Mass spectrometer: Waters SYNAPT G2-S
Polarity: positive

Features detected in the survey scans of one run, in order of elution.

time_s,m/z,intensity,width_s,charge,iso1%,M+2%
773,731.529,3.5e2,8,-,-,-
773,759.508,3.2e2,12,-,-,-
774,686.555,8.4e2,9,1,53,-
774,504.437,7.6e2,5,-,-,-
774,733.518,6.9e2,26,-,-,-
774,350.255,6.9e2,19,-,-,-
774,638.484,5.1e2,11,-,-,-
774,482.458,5.0e2,5,-,-,-
774,694.545,4.1e2,13,-,-,-
774,551.504,3.8e2,11,-,-,-
774,771.557,3.8e2,15,-,-,-
774,746.560,3.6e2,12,-,-,-
774,667.605,3.4e2,14,-,-,-
774,790.566,3.3e2,13,-,-,-
774,703.539,3.2e2,10,-,-,-
776,1075.835,4.2e3,5,1,61,26
776,1091.811,2.9e3,6,1,66,34
776,816.590,2.2e3,26,1,61,-
776,719.514,7.0e2,8,-,-,-
776,572.489,6.5e2,8,-,-,-
776,351.141,6.2e2,19,-,-,-
776,840.592,6.2e2,8,1,63,-
776,656.583,5.5e2,16,-,-,-
776,677.477,4.8e2,25,-,-,-
776,696.575,4.5e2,14,-,-,-
776,788.587,4.5e2,12,1,68,-
776,914.752,4.2e2,11,-,-,-
776,311.294,3.3e2,13,-,-,-
776,268.264,3.3e2,44,-,-,-
777,926.714,1.2e3,15,1,57,-
777,705.497,6.8e2,7,-,-,-
777,761.566,6.2e2,14,-,-,-
777,313.186,5.2e2,13,-,-,-
777,839.290,4.3e2,12,-,-,-
777,172.095,3.4e2,12,-,-,-
777,777.549,3.4e2,21,-,-,-
777,773.602,3.2e2,17,-,-,-
778,952.730,3.1e3,12,1,61,23
778,883.690,8.6e2,9,-,-,-
778,856.562,6.7e2,11,-,-,-
778,240.233,6.1e2,19,-,-,-
778,778.579,4.9e2,12,-,-,-
778,489.281,4.9e2,10,-,-,-
778,482.404,4.2e2,17,-,-,-
778,656.546,3.9e2,17,-,-,-
778,428.372,3.4e2,13,-,-,-
778,187.127,3.3e2,14,-,-,-
779,610.577,1.3e3,6,1,36,-
779,795.602,9.4e2,12,1,38,-
779,811.586,7.1e2,10,-,-,-
779,354.286,6.6e2,5,-,-,-
779,913.748,4.1e2,4,-,-,-
779,813.613,4.0e2,6,-,-,-
779,831.539,3.5e2,9,-,-,-
779,776.624,3.4e2,8,-,-,-
779,430.244,3.3e2,12,-,-,-
779,973.660,3.3e2,12,1,83,-
779,748.535,3.3e2,13,-,-,-
780,779.577,4.8e2,27,-,-,-
780,701.534,4.7e2,9,-,-,-
780,665.388,4.6e2,13,-,-,-
780,775.589,4.3e2,13,-,-,-
780,785.573,4.3e2,8,-,-,-
780,467.244,4.1e2,6,-,-,-
780,809.612,3.9e2,15,2,70,-
780,675.520,3.7e2,7,-,-,-
781,908.703,2.6e3,8,1,60,20
781,882.687,1.4e3,11,-,-,-
781,864.675,8.2e2,11,1,59,-
781,732.517,5.9e2,7,-,-,-
781,516.430,5.8e2,5,-,-,-
781,787.580,5.1e2,17,-,-,-
781,312.362,4.9e2,20,-,-,-
781,927.730,4.8e2,14,-,-,-
781,236.168,4.1e2,49,-,-,-
781,764.565,3.8e2,5,-,-,-
782,814.573,3.2e3,8,1,56,-
782,830.546,2.3e3,8,1,48,19
782,230.248,1.6e3,189,-,-,-
782,840.585,7.4e2,5,-,-,-
782,782.585,6.6e2,6,-,-,-
782,838.662,5.1e2,12,-,-,-
782,821.613,4.9e2,7,-,-,-
782,291.142,4.8e2,83,-,-,-
782,305.303,4.1e2,14,-,-,-
782,517.332,4.1e2,6,-,-,-
782,273.167,3.5e2,17,-,-,-
782,561.362,3.3e2,23,-,-,-
783,131.064,3.2e3,6,-,-,-
783,124.087,2.2e3,8,-,-,-
783,483.221,5.0e2,35,-,-,-
783,277.192,4.0e2,6,-,-,-
784,509.432,1.4e3,4,-,-,-
784,150.113,8.5e2,5,-,-,-
784,159.059,7.7e2,4,-,-,-
784,187.145,6.9e2,4,-,-,-
784,194.118,6.6e2,9,-,-,-
784,149.074,6.1e2,8,-,-,-
784,527.246,5.6e2,16,-,-,-
784,379.194,5.5e2,33,-,-,-
784,165.114,5.2e2,7,-,-,-
784,164.129,4.6e2,4,-,-,-
785,255.220,3.8e3,4,2,31,-
785,199.004,1.0e3,6,-,-,-
785,130.967,9.2e2,6,-,-,-
785,230.140,5.3e2,24,-,-,-
785,171.993,4.6e2,7,-,-,-
786,250.859,5.7e3,3,-,-,-
786,232.891,5.6e3,4,-,-,-
786,244.867,5.0e3,3,-,-,-
786,198.940,3.7e3,3,-,-,-
786,160.965,3.6e3,5,-,-,-
786,245.866,3.6e3,3,-,-,-
786,260.889,3.3e3,3,-,-,-
786,122.964,3.1e3,4,-,-,-
786,103.956,2.6e3,5,-,-,-
786,287.888,2.6e3,3,-,-,-
786,320.793,2.5e3,3,-,-,-
786,216.912,2.3e3,3,-,-,-
786,274.947,2.1e3,4,-,-,-
786,110.009,1.8e3,3,-,-,-
786,298.878,1.7e3,4,-,-,-
786,202.873,1.6e3,3,-,-,-
786,282.904,1.5e3,4,-,-,-
786,255.939,1.4e3,3,-,-,-
786,144.983,1.4e3,6,-,-,-
786,218.867,1.3e3,3,-,-,-
786,143.959,1.1e3,4,-,-,-
786,139.963,9.8e2,3,-,-,-
786,138.959,9.3e2,4,-,-,-
786,264.874,8.8e2,3,-,-,-
786,428.833,8.1e2,3,-,-,-
786,114.959,6.8e2,5,-,-,-
786,100.932,6.7e2,4,-,-,-
786,129.014,6.5e2,3,-,-,-
786,112.980,6.3e2,5,-,-,-
786,247.167,5.1e2,4,-,-,-
787,139.988,6.1e3,4,-,-,-
787,125.987,4.1e3,5,-,-,-
787,100.957,3.2e3,4,-,-,-
787,234.885,2.3e3,4,-,-,-
787,141.984,2.3e3,4,-,-,-
787,144.992,1.8e3,21,-,-,-
787,115.980,1.3e3,4,-,-,-
787,105.954,1.2e3,6,-,-,-
787,146.981,8.9e2,5,-,-,-
787,111.968,6.1e2,4,-,-,-
787,347.817,5.1e2,4,-,-,-
787,114.980,4.2e2,4,-,-,-
787,182.984,3.6e2,4,-,-,-
787,350.892,3.2e2,5,-,-,-
788,318.864,1.6e3,4,-,-,-
788,208.914,1.2e3,4,-,-,-
788,192.940,1.1e3,4,-,-,-
788,334.837,7.8e2,4,-,-,-
788,182.962,7.6e2,6,-,-,-
788,210.912,5.1e2,4,-,-,-
788,220.935,5.1e2,4,-,-,-
788,254.892,3.9e2,5,-,-,-
789,206.917,1.1e3,14,-,-,-
789,248.914,7.7e2,4,-,-,-
789,131.931,4.8e2,5,-,-,-
790,190.945,1.4e3,37,-,-,-
790,104.009,1.0e3,43,-,-,-
792,1040.235,5.4e3,5,-,-,-
792,1101.431,4.8e3,6,-,-,-
792,1097.426,2.9e3,5,-,-,-
792,1101.845,2.5e3,6,-,-,-
793,1170.326,6.0e3,5,-,-,-
793,1097.722,5.9e3,4,-,-,-
793,1170.203,5.2e3,5,-,-,-
793,1166.140,5.2e3,5,-,-,-
793,1101.484,5.1e3,4,-,-,-
793,1036.625,5.0e3,3,3,102,-
793,1100.660,4.8e3,4,1,77,-
793,1101.367,4.8e3,7,-,-,-
793,982.331,4.8e3,6,-,-,-
793,1097.838,4.6e3,6,-,-,-
793,1169.324,4.6e3,3,-,-,-
793,1101.603,4.5e3,4,-,-,-
793,1040.515,4.4e3,7,-,-,-
793,1036.844,4.2e3,5,-,-,-
793,1101.541,4.2e3,4,-,-,-
793,1170.144,4.1e3,5,-,-,-
793,1100.608,4.0e3,5,-,-,-
793,1039.401,3.9e3,5,-,-,-
793,984.750,3.7e3,4,-,-,-
793,1039.569,3.7e3,5,1,103,-
793,1100.539,3.6e3,5,-,-,-
793,1100.484,3.6e3,3,-,-,-
793,982.223,3.6e3,7,-,-,-
793,1170.388,3.4e3,7,-,-,-
793,1040.454,3.4e3,6,-,-,-
793,985.700,3.2e3,6,-,-,-
793,1039.679,3.2e3,3,-,-,-
793,1100.777,2.9e3,4,1,96,-
793,985.801,2.9e3,6,-,-,-
793,985.857,2.6e3,5,-,-,-
793,1040.624,2.3e3,4,-,-,-
793,984.960,2.2e3,6,1,99,-
793,984.590,2.0e3,6,-,-,-
793,984.488,1.8e3,5,-,-,-
794,982.383,4.7e3,4,-,-,-
794,1166.392,4.5e3,5,-,-,-
794,985.590,4.3e3,7,-,-,-
794,1166.264,3.5e3,7,-,-,-
794,1170.081,2.7e3,5,-,-,-
794,982.432,2.6e3,6,-,-,-
794,1100.367,2.0e3,4,-,-,-
795,1101.416,3.6e3,9,-,-,-
798,159.957,1.6e3,38,-,-,-
799,137.988,3.2e3,34,-,-,-
799,192.941,6.5e2,15,-,-,-
799,275.888,5.2e2,11,-,-,-
800,262.857,6.0e2,11,-,-,-
801,247.931,6.7e2,4,-,-,-
801,209.939,5.0e2,21,-,-,-
801,173.984,4.7e2,18,-,-,-
801,165.037,4.3e2,7,-,-,-
802,201.887,4.6e2,16,-,-,-
802,177.009,3.4e2,17,-,-,-
803,322.889,5.5e2,5,-,-,-
804,126.972,8.6e2,20,-,-,-
804,194.119,4.8e2,6,-,-,-
804,116.951,3.7e2,20,-,-,-
804,258.886,3.7e2,11,-,-,-
804,208.915,3.5e2,11,-,-,-
805,246.935,5.0e2,18,-,-,-
805,146.031,4.9e2,26,-,-,-
805,145.930,3.2e2,12,-,-,-
806,237.934,4.7e2,33,-,-,-
808,195.912,1.1e3,43,-,-,-
808,158.962,6.8e2,26,-,-,-
808,117.935,5.8e2,30,-,-,-
808,190.933,5.0e2,8,-,-,-
808,218.939,4.3e2,26,-,-,-
809,112.956,5.3e2,18,-,-,-
809,248.934,5.2e2,12,-,-,-
811,233.904,6.8e2,29,-,-,-
811,143.039,5.1e2,10,-,-,-
811,130.967,5.0e2,22,-,-,-
811,105.004,3.9e2,11,-,-,-
811,223.908,3.4e2,19,-,-,-
813,129.015,3.5e2,5,-,-,-
814,248.938,4.5e2,11,-,-,-
814,268.910,3.4e2,15,-,-,-
816,172.934,3.4e2,26,-,-,-
819,247.930,4.6e2,23,-,-,-
819,168.956,3.2e2,24,-,-,-
820,299.925,3.6e2,17,-,-,-
821,143.040,6.9e2,20,-,-,-
821,268.912,4.9e2,23,-,-,-
825,179.991,8.2e2,81,-,-,-
825,239.958,3.3e2,23,-,-,-
828,226.925,4.4e2,8,-,-,-
832,181.986,3.6e2,23,-,-,-
834,208.981,9.6e2,26,-,-,-
839,214.919,3.3e2,7,-,-,-
839,132.005,3.2e2,15,-,-,-
840,338.931,3.9e2,12,-,-,-
840,223.907,3.9e2,7,-,-,-
840,114.972,3.5e2,7,-,-,-
848,196.961,3.4e2,29,-,-,-
850,117.935,3.2e2,23,-,-,-
851,120.023,4.2e2,5,-,-,-
851,268.910,4.2e2,23,-,-,-
854,218.977,9.1e2,40,-,-,-
856,160.962,3.2e2,11,-,-,-
865,254.933,3.7e2,38,-,-,-
869,116.029,3.4e2,36,-,-,-
870,150.964,3.4e2,35,-,-,-
878,250.978,3.4e2,7,-,-,-
879,244.939,3.8e2,10,-,-,-
881,146.029,3.4e2,6,-,-,-
